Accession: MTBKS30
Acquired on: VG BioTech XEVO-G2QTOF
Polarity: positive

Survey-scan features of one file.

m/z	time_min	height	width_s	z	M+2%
604.257	3.52	5.7e2	2	-	-
443.224	3.52	5.7e2	1	-	-
668.238	3.52	8.9e2	2	-	-
479.122	3.52	6.6e2	2	-	-
734.313	3.52	5.3e2	1	-	-
205.086	3.52	4.6e2	1	-	-
145.049	3.52	7.1e2	3	-	-
474.174	3.53	1.2e3	2	-	-
668.227	3.53	8.7e2	1	-	-
492.181	3.53	6.8e2	1	-	-
131.084	3.53	5.1e2	2	-	-
492.189	3.53	5.8e2	3	-	-
237.182	3.53	4.7e2	1	-	-
163.059	3.53	6.3e2	3	-	-
355.110	3.53	4.9e2	1	-	-
127.038	3.53	4.3e2	3	-	-
371.146	3.53	1.2e3	3	-	-
645.143	3.53	6.2e2	1	-	-
433.116	3.53	5.5e2	3	-	-
263.149	3.54	1.1e3	3	-	-
355.093	3.54	4.9e2	1	-	-
622.270	3.54	4.9e2	1	-	-
668.245	3.54	9.0e2	1	-	-
237.186	3.54	6.1e2	3	-	-
182.081	3.54	9.1e2	3	-	-
478.113	3.54	8.6e2	3	-	-
339.101	3.54	5.6e2	1	-	-
531.148	3.54	5.1e2	2	-	-
321.143	3.55	1.1e3	3	-	-
668.235	3.55	6.4e2	1	-	-
208.139	3.55	5.7e2	2	-	-
219.102	3.55	5.2e2	1	-	-
470.239	3.55	4.7e2	1	-	-
627.172	3.55	6.4e2	1	1	-
442.240	3.55	4.6e2	1	1	-
479.122	3.55	4.3e2	1	-	-
219.098	3.56	4.4e2	2	-	-
519.201	3.56	9.2e2	3	-	-
627.183	3.56	4.7e2	2	-	-
360.174	3.56	5.8e2	2	-	-
219.110	3.56	4.1e2	1	-	-
173.132	3.56	9.8e2	2	-	-
164.041	3.56	7.8e2	4	-	-
387.204	3.56	4.6e2	1	-	-
357.142	3.57	4.4e2	2	-	-
371.144	3.57	5.3e2	1	-	-
181.050	3.57	6.2e2	1	-	-
463.147	3.58	4.8e2	1	-	-
709.204	3.58	5.9e2	1	-	-
330.136	3.58	4.7e2	1	-	-
355.101	3.58	9.8e2	5	-	-
595.161	3.58	5.1e2	2	-	-
197.114	3.59	1.1e3	2	-	-
130.966	3.59	4.8e2	2	-	-
620.261	3.59	4.1e2	4	-	-
241.160	3.59	5.8e2	2	-	-
625.186	3.59	6.1e2	1	-	-
209.117	3.59	4.6e2	1	-	-
625.172	3.59	6.4e2	3	-	-
241.164	3.60	7.1e2	1	-	-
665.248	3.60	5.8e2	1	1	-
330.108	3.60	4.1e2	1	-	-
383.154	3.60	4.8e2	1	-	-
504.263	3.60	4.5e2	2	-	-
760.301	3.60	8.2e2	1	-	-
206.089	3.60	4.4e2	2	-	-
266.110	3.60	6.0e2	1	-	-
419.164	3.60	5.9e2	1	-	-
595.174	3.60	5.5e2	1	-	-
217.087	3.60	5.3e2	1	-	-
235.094	3.61	1.1e3	1	-	-
419.170	3.61	9.0e2	2	1	-
355.107	3.61	7.4e2	2	-	-
505.190	3.61	4.6e2	1	-	-
803.207	3.61	4.3e2	3	-	-
235.097	3.61	1.2e3	2	-	-
665.241	3.61	6.2e2	2	-	-
504.186	3.61	1.2e3	2	-	-
330.113	3.61	8.6e2	4	1	-
418.160	3.61	5.2e2	2	-	-
523.200	3.62	5.7e2	2	-	-
110.020	3.62	5.2e2	5	-	-
781.229	3.62	7.5e2	2	-	-
173.060	3.62	5.4e2	3	-	-
522.198	3.62	1.1e3	2	-	-
330.108	3.62	6.3e2	1	-	-
409.121	3.62	5.8e2	1	-	-
449.102	3.62	4.4e2	1	-	-
648.208	3.62	5.1e2	1	-	-
368.174	3.63	5.8e2	0	-	-
725.256	3.63	4.3e2	3	-	-
158.002	3.63	4.9e2	7	-	-
173.133	3.63	4.5e2	1	-	-
368.180	3.63	4.2e2	1	3	-
209.155	3.64	6.9e2	2	-	-
667.226	3.64	9.4e2	3	-	-
224.162	3.64	6.8e2	1	-	-
133.101	3.64	6.2e2	3	-	-
368.172	3.64	4.3e2	0	-	-
224.164	3.64	9.7e2	5	-	-
620.254	3.64	7.8e2	2	-	-
449.111	3.64	6.0e2	2	-	-
158.961	3.64	1.2e3	8	-	-
668.234	3.64	6.1e2	3	-	-
610.200	3.64	4.0e2	2	1	-
355.104	3.67	8.3e2	3	-	-
933.251	3.67	7.1e2	3	1	-
393.077	3.67	7.6e2	3	-	-
648.214	3.67	7.6e2	4	1	-
637.245	3.67	6.7e2	4	-	-
622.267	3.67	6.4e2	3	-	-
455.131	3.67	5.4e2	2	-	-
375.066	3.67	5.3e2	2	-	-
734.323	3.67	8.6e2	4	-	-
175.060	3.67	4.9e2	3	-	-
307.128	3.68	1.1e3	3	-	-
157.052	3.68	5.2e2	1	-	-
171.021	3.68	4.4e2	3	-	-
449.118	3.68	4.6e2	2	-	-
678.238	3.68	4.4e2	2	-	-
465.102	3.68	4.4e2	7	-	-
183.136	3.68	4.3e2	3	-	-
694.207	3.68	4.7e2	2	-	-
933.235	3.68	4.8e2	3	-	-
624.280	3.69	9.9e2	4	-	-
307.132	3.69	7.8e2	1	-	-
734.335	3.69	7.4e2	1	-	-
219.153	3.69	4.4e2	1	-	-
667.217	3.69	4.1e2	1	-	-
307.119	3.69	4.6e2	1	-	-
207.065	3.69	4.4e2	4	-	-
391.083	3.69	1.0e3	1	-	-
694.226	3.69	4.2e2	2	1	-
933.226	3.69	4.1e2	1	-	-
183.139	3.70	4.9e2	4	-	-
225.149	3.70	1.0e3	3	-	-
624.296	3.70	6.2e2	1	-	-
407.073	3.70	6.0e2	1	-	-
611.166	3.71	7.7e2	0	-	-
370.122	3.71	6.8e2	2	1	-
208.142	3.71	4.6e2	3	-	-
636.233	3.71	4.1e2	2	-	-
355.101	3.71	6.3e2	1	-	-
932.239	3.72	6.7e2	2	-	-
515.228	3.72	5.9e2	3	-	-
434.199	3.72	5.1e2	1	-	-
189.127	3.72	1.3e3	3	-	-
387.201	3.72	9.0e2	4	-	-
917.247	3.72	4.2e2	1	-	-
224.165	3.72	6.5e2	1	-	-
425.159	3.72	7.6e2	1	-	-
588.269	3.72	4.3e2	1	-	-
357.147	3.73	8.4e2	2	-	-
636.252	3.73	6.3e2	2	-	-
357.142	3.73	7.6e2	1	-	-
169.121	3.73	4.6e2	1	-	-
163.111	3.73	4.4e2	1	-	-
432.257	3.73	5.2e2	1	-	-
450.736	3.73	4.3e2	1	-	-
220.152	3.73	7.3e2	1	-	-
202.122	3.73	5.8e2	2	-	-
425.152	3.73	5.7e2	2	-	-
233.116	3.73	4.9e2	2	-	-
387.210	3.73	4.4e2	1	-	-
916.242	3.74	1.1e3	3	-	-
373.069	3.74	8.5e2	3	1	-
195.141	3.74	4.5e2	1	-	-
209.153	3.74	9.4e2	4	-	-
538.216	3.74	4.5e2	1	-	-
549.257	3.74	6.4e2	2	-	-
624.274	3.74	4.8e2	2	-	-
205.120	3.74	4.3e2	1	-	-
393.077	3.74	8.0e2	2	-	-
355.102	3.74	6.2e2	1	-	-
520.199	3.74	4.5e2	1	-	-
933.260	3.74	8.9e2	3	-	-
223.133	3.74	5.7e2	2	-	-
932.251	3.74	5.7e2	1	-	-
147.115	3.74	4.6e2	2	-	-
195.138	3.75	5.4e2	1	-	-
223.137	3.75	4.4e2	1	-	-
630.205	3.75	4.3e2	2	-	-
209.118	3.75	7.5e2	3	-	-
916.229	3.75	7.2e2	1	1	-
448.098	3.75	5.1e2	0	-	-
171.020	3.75	4.5e2	2	-	-
449.112	3.75	5.4e2	1	-	-
135.117	3.75	5.0e2	6	-	-
636.258	3.75	4.2e2	0	-	-
706.236	3.75	4.9e2	1	1	-
163.112	3.75	4.5e2	2	-	-
401.157	3.76	7.4e2	1	-	-
613.166	3.76	5.6e2	2	-	-
705.251	3.76	5.0e2	1	-	-
443.221	3.76	4.3e2	1	-	-
225.146	3.76	6.0e2	1	-	-
1099.423	3.76	4.4e2	1	-	-
613.175	3.76	4.2e2	2	-	-
393.073	3.76	4.2e2	1	-	-
145.051	3.76	9.0e2	1	-	-
435.155	3.77	1.2e3	1	-	-
391.075	3.77	7.6e2	1	-	-
233.140	3.77	5.1e2	1	-	-
401.165	3.77	4.8e2	1	-	-
425.159	3.77	4.2e2	2	-	-
441.252	3.77	5.2e2	2	-	-
517.136	3.77	7.6e2	3	1	-
933.270	3.77	6.9e2	3	-	-
241.069	3.77	6.1e2	1	-	-
191.143	3.77	5.4e2	5	-	-
1099.406	3.77	4.9e2	1	-	-
365.140	3.77	7.2e2	1	-	-
636.247	3.77	6.7e2	1	-	-
365.133	3.77	7.2e2	2	-	-
233.138	3.77	7.1e2	2	-	-
387.200	3.77	6.6e2	3	-	-
589.199	3.77	4.7e2	2	-	-
827.333	3.77	4.5e2	2	-	-
419.159	3.77	4.2e2	1	-	-
501.090	3.77	4.2e2	1	-	-
427.145	3.77	1.2e3	2	-	-
97.028	3.77	1.0e3	2	-	-
689.282	3.77	7.1e2	2	-	-
217.073	3.77	6.0e2	2	-	-
211.060	3.77	4.9e2	1	-	-
527.232	3.78	8.9e2	1	-	-
401.159	3.78	5.0e2	1	-	-
296.104	3.78	4.8e2	2	-	-
619.742	3.78	4.7e2	2	-	-
241.071	3.78	8.8e2	2	-	-
215.126	3.78	6.0e2	1	-	-
842.291	3.78	5.7e2	1	1	-
225.147	3.78	1.0e3	1	-	-
127.038	3.78	1.0e3	3	-	-
789.375	3.78	7.9e2	2	-	-
245.138	3.78	6.6e2	1	-	-
191.140	3.78	6.1e2	1	-	-
85.028	3.78	5.9e2	2	-	-
174.076	3.78	5.5e2	3	-	-
503.095	3.78	5.2e2	1	-	-
619.243	3.78	1.0e3	2	-	-
115.038	3.78	6.1e2	3	-	-
277.092	3.78	5.5e2	3	-	-
816.324	3.78	4.4e2	2	-	-
163.059	3.78	1.1e3	2	-	-
133.050	3.78	1.0e3	2	-	-
527.237	3.78	8.1e2	2	-	-
417.176	3.78	6.2e2	2	-	-
549.257	3.78	6.2e2	1	-	-
789.363	3.78	6.1e2	1	-	-
229.070	3.78	5.2e2	1	-	-
419.149	3.78	4.1e2	1	-	-
449.110	3.79	1.2e3	2	-	-
689.300	3.79	5.3e2	0	-	-
245.142	3.79	4.2e2	1	-	-
145.049	3.79	1.2e3	3	-	-
223.060	3.79	5.9e2	2	-	-
247.083	3.79	5.6e2	1	-	-
107.085	3.79	5.2e2	3	-	-
414.165	3.79	4.5e2	1	-	-
590.189	3.79	4.3e2	1	-	-
501.088	3.79	4.1e2	1	-	-
842.282	3.79	5.2e2	1	-	-
242.178	3.79	5.1e2	1	-	-
523.191	3.80	8.2e2	1	-	-
435.147	3.80	7.8e2	1	-	-
339.108	3.80	9.8e2	3	-	-
636.248	3.80	5.6e2	1	-	-
483.298	3.80	4.1e2	1	-	-
435.158	3.80	5.8e2	1	-	-
145.051	3.80	8.3e2	1	-	-
127.041	3.81	5.1e2	1	-	-
572.259	3.81	4.5e2	1	-	-
517.128	3.81	5.4e2	2	-	-
401.159	3.81	5.4e2	2	1	-
483.301	3.81	5.1e2	1	-	-
582.327	3.82	7.4e2	2	1	-
124.112	3.82	4.6e2	3	-	-
295.107	3.82	4.1e2	1	-	-
756.419	3.83	5.1e2	2	-	-
651.226	3.83	6.2e2	1	-	-
654.255	3.83	6.0e2	1	1	-
191.144	3.83	4.1e2	3	-	-
1043.391	3.83	1.2e3	1	1	-
433.152	3.83	8.1e2	0	-	-
582.320	3.83	4.5e2	1	1	-
652.217	3.84	4.2e2	1	-	-
664.206	3.84	8.9e2	4	-	-
666.228	3.84	4.4e2	1	-	-
1007.379	3.84	4.6e2	2	-	-
631.210	3.84	9.2e2	1	-	-
1180.484	3.84	6.8e2	1	-	-
226.164	3.84	4.4e2	1	-	-
1181.456	3.85	8.7e2	1	-	-
151.111	3.85	7.3e2	3	-	-
836.296	3.85	1.3e3	1	1	28
1006.391	3.85	5.0e2	1	-	-
208.142	3.85	6.8e2	3	-	-
1006.371	3.85	6.2e2	1	-	-
836.312	3.85	5.5e2	1	-	-
1008.456	3.85	4.7e2	1	-	-
227.117	3.85	8.0e2	3	2	-
624.291	3.85	4.1e2	2	-	-
602.245	3.85	7.5e2	3	-	-
836.287	3.86	1.1e3	3	-	-
446.183	3.86	1.1e3	2	-	-
387.202	3.86	1.2e3	1	-	-
301.626	3.86	7.4e2	2	-	-
980.385	3.86	5.3e2	2	-	-
369.194	3.86	4.8e2	2	-	-
210.155	3.86	6.1e2	1	-	-
517.133	3.86	4.7e2	1	-	-
1181.493	3.86	4.7e2	1	-	-
433.147	3.86	4.5e2	2	-	-
1044.408	3.86	4.5e2	1	-	-
604.259	3.87	8.2e2	2	-	-
666.215	3.87	5.6e2	4	-	-
1164.349	3.87	4.6e2	2	-	-
981.396	3.87	4.2e2	1	-	-
1093.380	3.87	8.8e2	1	-	-
621.261	3.87	7.8e2	2	-	-
1037.407	3.87	7.3e2	1	1	-
834.272	3.87	6.5e2	1	-	-
1180.485	3.87	5.5e2	1	-	-
533.193	3.87	5.4e2	2	1	-
387.201	3.88	8.9e2	2	-	-
1114.435	3.88	5.5e2	1	-	-
325.069	3.88	4.4e2	0	-	-
1093.389	3.88	9.9e2	2	-	-
446.179	3.88	4.9e2	1	-	-
1113.427	3.88	4.1e2	2	-	-
633.213	3.88	1.0e3	1	-	-
573.267	3.88	5.7e2	0	-	-
1297.405	3.88	8.6e2	1	-	-
634.231	3.89	6.1e2	1	-	-
1114.430	3.89	6.0e2	1	-	-
1298.409	3.89	4.4e2	1	-	-
652.208	3.89	9.0e2	1	-	-
649.154	3.89	8.0e2	1	-	-
1038.416	3.89	5.2e2	1	-	-
836.282	3.89	5.1e2	1	-	-
130.966	3.89	4.1e2	1	-	-
1196.433	3.89	4.0e2	1	-	-
834.280	3.89	5.7e2	1	-	-
778.251	3.89	8.2e2	2	-	-
1112.432	3.89	5.2e2	2	-	-
1360.471	3.90	6.2e2	1	-	-
1043.404	3.90	6.6e2	1	-	-
1259.395	3.90	6.1e2	1	-	-
1043.384	3.90	4.2e2	1	-	-
1259.365	3.90	7.4e2	2	1	-
970.357	3.90	4.7e2	2	-	-
1002.291	3.90	4.1e2	1	-	-
1258.365	3.90	1.3e3	2	1	25
588.259	3.91	6.4e2	2	-	-
158.001	3.91	4.5e2	4	-	-
778.259	3.91	8.5e2	3	-	-
1017.351	3.91	6.7e2	1	1	-
1017.297	3.91	4.7e2	1	-	-
633.235	3.91	1.0e3	1	-	-
164.069	3.91	5.6e2	3	-	-
476.187	3.91	9.0e2	1	-	-
164.073	3.91	5.9e2	2	-	-
1035.426	3.92	7.7e2	1	-	-
535.148	3.92	5.8e2	1	-	-
1258.397	3.92	5.5e2	0	-	-
612.156	3.92	8.3e2	1	-	-
652.232	3.92	6.7e2	1	-	-
648.154	3.92	1.0e3	1	-	-
662.250	3.92	7.2e2	3	-	-
620.251	3.92	4.4e2	1	-	-
588.276	3.92	9.1e2	1	1	-
304.053	3.92	4.8e2	1	-	-
588.265	3.93	9.3e2	2	-	-
968.365	3.93	6.4e2	1	-	-
321.146	3.93	4.7e2	3	-	-
777.256	3.93	9.0e2	1	1	-
606.270	3.93	5.1e2	1	-	-
178.059	3.93	4.8e2	1	-	-
767.324	3.93	4.8e2	1	-	-
425.171	3.93	4.2e2	1	-	-
588.249	3.93	4.1e2	2	-	-
514.151	3.93	8.0e2	3	-	-
606.281	3.93	6.5e2	2	-	-
321.141	3.93	4.3e2	1	1	-
251.136	3.93	4.1e2	3	-	-
766.306	3.94	1.2e3	1	1	-
627.176	3.94	8.7e2	3	-	-
429.167	3.94	7.2e2	2	-	-
1182.480	3.94	5.6e2	1	-	-
483.195	3.94	5.5e2	1	-	-
483.203	3.94	5.9e2	2	-	-
342.212	3.94	4.8e2	1	-	-
972.393	3.94	4.3e2	1	-	-
372.207	3.94	7.9e2	2	-	-
158.002	3.94	5.1e2	1	-	-
613.176	3.94	4.6e2	3	-	-
534.264	3.95	8.1e2	1	-	-
149.131	3.95	5.1e2	2	-	-
769.325	3.95	4.0e2	1	1	-
